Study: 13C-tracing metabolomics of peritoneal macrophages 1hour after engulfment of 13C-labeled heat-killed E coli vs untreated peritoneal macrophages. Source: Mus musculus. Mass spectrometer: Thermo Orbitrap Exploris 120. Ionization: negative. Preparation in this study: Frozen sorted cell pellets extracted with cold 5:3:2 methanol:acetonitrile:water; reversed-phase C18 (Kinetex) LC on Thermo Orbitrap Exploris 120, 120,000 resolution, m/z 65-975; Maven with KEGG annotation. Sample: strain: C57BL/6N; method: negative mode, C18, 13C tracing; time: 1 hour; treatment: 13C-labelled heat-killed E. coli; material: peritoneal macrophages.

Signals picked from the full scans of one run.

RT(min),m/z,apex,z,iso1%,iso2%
3.64,158.939,2.0e7,-,-,-
3.64,136.892,5.7e6,-,-,-
3.64,341.174,3.5e6,-,-,-
3.64,135.895,1.8e6,1,7,48
3.64,116.928,2.0e8,-,-,-
3.64,117.929,2.3e7,1,7,-
3.64,134.895,1.8e7,-,-,-
3.64,613.560,7.0e6,1,40,9
3.64,118.927,6.2e6,-,-,-
3.64,159.939,2.7e6,1,10,-
3.64,275.054,1.6e6,-,-,-
3.64,445.372,1.6e6,-,-,-
3.64,156.945,1.1e6,-,-,-
3.64,757.657,1.0e6,-,-,-
3.65,283.264,1.5e8,1,18,2
3.65,114.934,1.0e7,-,-,-
3.65,379.252,5.5e6,1,17,4
3.65,567.536,4.3e6,1,44,10
3.65,319.241,2.6e6,1,18,34
3.66,145.963,3.3e6,-,-,-
3.66,80.917,1.3e6,-,-,-
3.66,126.965,1.2e6,-,-,-
3.68,116.928,1.7e8,1,0,-
3.68,87.009,1.1e6,-,-,-
3.68,88.004,1.7e6,-,-,-
3.69,173.046,1.3e6,1,11,9
3.69,101.024,1.1e6,-,-,-
3.69,131.035,1.0e6,-,-,-
3.70,87.009,1.3e6,-,-,-
3.70,215.092,1.2e6,1,16,-
3.70,128.035,1.1e6,-,-,-
3.70,88.004,2.5e6,-,-,-
3.70,159.066,2.1e6,1,11,-
3.70,239.078,1.4e6,1,8,-
3.70,103.040,1.3e6,-,-,-
3.70,722.513,1.3e6,1,38,-
3.70,750.546,1.2e6,1,52,11
3.70,836.545,1.1e6,1,57,-
3.70,129.056,1.0e6,-,-,-
3.71,788.545,6.5e6,1,49,12
3.71,834.529,2.3e6,1,54,-
3.71,700.529,2.3e6,1,49,11
3.71,810.529,2.0e6,1,60,-
3.71,748.529,1.8e6,1,52,-
3.71,786.529,1.8e6,1,47,-
3.71,760.513,1.7e6,1,37,-
3.71,725.617,1.5e6,-,-,-
3.71,221.121,1.3e6,1,15,-
3.71,155.002,1.2e6,-,-,-
3.71,701.594,1.2e6,1,46,13
3.71,812.546,1.1e6,1,48,-
3.71,533.406,7.5e6,1,33,5
3.71,846.623,2.4e6,1,44,14
3.71,365.219,2.1e6,1,15,11
3.71,305.197,2.0e6,1,12,-
3.71,818.592,1.8e6,1,48,19
3.72,375.294,1.2e7,1,18,3
3.72,519.391,5.2e6,1,32,5
3.72,141.017,2.6e6,-,-,-
3.72,761.582,2.1e6,1,44,9
3.72,351.203,1.7e6,1,12,7
3.74,89.024,1.6e6,-,-,-
3.74,141.017,8.4e6,1,4,1
3.74,127.001,2.4e6,1,3,-
3.74,145.051,1.5e6,1,8,-
3.75,194.906,4.2e6,-,-,-
3.75,198.897,3.9e6,-,-,-
3.75,196.902,1.6e6,-,-,-
3.75,276.875,3.0e6,-,-,-
3.75,200.893,2.1e6,-,-,-
3.75,136.892,1.4e6,-,-,-
3.75,171.103,1.1e6,1,8,-
3.76,134.895,6.6e6,-,-,-
3.76,96.960,1.4e6,-,-,-
3.77,134.895,6.4e6,-,-,-
3.78,134.895,8.0e6,-,-,-
3.78,136.892,2.6e6,-,-,-
3.81,195.906,1.1e6,-,-,-
3.82,194.906,7.1e6,-,-,-
3.85,116.929,1.0e7,-,-,-
3.86,145.963,2.8e6,-,-,-
3.86,80.917,1.2e6,-,-,-
3.86,116.929,1.0e7,-,-,-
3.88,145.963,2.7e6,-,-,-
3.89,134.895,3.7e6,-,-,-
3.91,216.854,3.4e6,-,-,-
3.91,294.831,2.8e6,1,28,2
3.92,145.963,2.8e6,-,-,-
3.93,216.854,3.5e6,-,-,-
3.94,116.929,9.4e6,-,-,-
3.94,134.895,2.8e6,-,-,-
3.96,145.963,2.8e6,-,-,-
3.98,80.917,1.2e6,-,-,-
3.99,116.929,8.7e6,-,-,-
3.99,134.895,2.6e6,-,-,-
4.00,194.906,4.5e6,-,-,-
4.00,145.963,2.6e6,-,-,-
4.00,80.917,1.1e6,-,-,-
4.02,134.895,2.1e6,-,-,-
4.04,141.017,1.6e6,-,-,-
4.05,194.906,5.2e6,-,-,-
4.07,194.906,5.5e6,-,-,-
4.08,116.929,6.6e6,-,-,-
4.08,141.017,2.4e6,-,-,-
4.09,80.917,1.1e6,-,-,-
4.10,145.963,2.5e6,-,-,-
4.11,78.919,1.0e6,-,-,-
4.13,145.963,2.4e6,-,-,-
4.14,116.929,6.1e6,-,-,-
4.14,141.017,1.6e6,-,-,-
4.15,116.929,5.7e6,-,-,-
4.15,80.917,1.0e6,-,-,-
4.17,141.017,1.5e6,-,-,-
4.17,194.906,4.1e6,-,-,-
4.18,145.963,2.5e6,-,-,-
4.22,116.929,5.3e6,-,-,-
4.22,141.017,1.3e6,-,-,-
4.22,80.917,1.1e6,-,-,-
4.25,141.017,1.3e6,-,-,-
4.26,145.963,2.4e6,-,-,-
4.26,116.929,5.1e6,-,-,-
4.28,141.017,1.2e6,-,-,-
4.29,145.963,2.5e6,-,-,-
4.32,116.929,4.7e6,-,-,-
4.32,145.963,2.5e6,-,-,-
4.33,194.906,3.4e6,-,-,-
4.33,78.919,1.0e6,-,-,-
4.33,80.917,1.0e6,-,-,-
4.37,78.919,9.9e5,-,-,-
4.38,116.929,4.5e6,-,-,-
4.38,145.963,2.5e6,-,-,-
4.38,141.017,1.2e6,-,-,-
4.38,80.917,1.1e6,-,-,-
4.41,141.017,1.1e6,-,-,-
4.42,145.963,2.5e6,-,-,-
4.42,80.917,1.0e6,-,-,-
4.43,116.929,4.4e6,-,-,-
4.43,78.919,1.0e6,-,-,-
4.45,194.906,2.9e6,-,-,-
4.45,141.017,1.1e6,-,-,-
4.46,141.017,1.1e6,-,-,-
4.48,194.906,2.8e6,-,-,-
4.49,116.929,4.1e6,-,-,-
4.50,194.906,2.8e6,-,-,-
4.51,145.963,2.4e6,-,-,-
4.51,141.017,1.1e6,-,-,-
4.51,78.919,1.0e6,-,-,-
4.52,80.917,1.0e6,-,-,-
4.54,145.963,2.5e6,-,-,-
4.60,116.929,4.1e6,-,-,-
4.60,141.017,1.1e6,-,-,-
4.61,194.906,2.5e6,-,-,-
4.62,145.963,2.4e6,-,-,-
4.64,145.963,2.4e6,-,-,-
4.64,80.917,1.0e6,-,-,-
4.65,141.017,1.0e6,-,-,-
4.66,80.917,1.0e6,-,-,-
4.67,78.919,1.0e6,-,-,-
4.72,145.963,2.5e6,-,-,-
4.72,194.906,2.4e6,-,-,-
4.77,145.963,2.4e6,-,-,-
4.79,80.917,1.1e6,-,-,-
4.80,78.919,1.0e6,-,-,-
4.81,116.929,3.8e6,-,-,-
4.81,78.919,1.0e6,-,-,-
4.83,145.963,2.5e6,-,-,-
4.83,80.917,1.0e6,-,-,-
4.87,194.906,2.1e6,-,-,-
4.89,116.929,3.8e6,-,-,-
4.89,145.963,2.4e6,-,-,-
4.89,80.917,1.0e6,-,-,-
4.92,141.017,1.0e6,-,-,-
4.93,145.963,2.4e6,-,-,-
4.93,80.917,1.0e6,-,-,-
